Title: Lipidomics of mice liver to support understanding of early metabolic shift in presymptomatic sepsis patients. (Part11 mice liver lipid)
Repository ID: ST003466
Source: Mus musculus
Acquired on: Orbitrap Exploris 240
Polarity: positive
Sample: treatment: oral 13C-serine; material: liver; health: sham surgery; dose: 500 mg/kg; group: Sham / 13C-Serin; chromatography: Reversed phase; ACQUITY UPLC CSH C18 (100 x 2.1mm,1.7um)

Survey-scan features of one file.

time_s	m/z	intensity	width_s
842	1136.345	3.0e5	3
842	639.660	2.0e5	11
842	1067.645	2.0e5	3
842	1340.335	2.0e5	7
842	1102.318	1.6e6	4
842	1079.238	9.8e5	4
842	1096.217	9.2e5	4
842	1095.217	8.3e5	5
842	1197.139	7.5e5	5
842	666.687	6.4e5	6
842	1210.291	4.5e5	5
842	1159.185	4.2e5	4
842	1041.253	3.0e5	3
842	1372.363	2.6e5	6
842	789.577	2.0e5	7
843	593.598	8.6e5	5
844	966.225	1.0e6	4
844	967.226	1.0e6	4
844	968.225	1.0e6	3
844	657.543	4.8e5	4
844	652.587	3.9e5	5
844	615.580	2.4e5	4
844	1123.194	2.2e5	3
844	540.447	1.9e5	11
845	269.226	9.1e5	4
846	548.460	2.5e5	3
846	576.535	1.9e5	9
846	1144.272	2.4e6	5
846	634.613	2.1e6	4
846	656.596	1.9e6	4
846	1158.287	1.7e6	3
846	1190.311	8.3e5	6
846	616.603	6.7e5	4
846	707.702	6.2e5	4
846	1143.268	5.6e5	3
846	1101.216	3.2e5	4
846	1155.183	2.9e5	5
846	706.497	2.2e5	11
846	1100.216	2.0e5	9
846	758.606	2.0e5	3
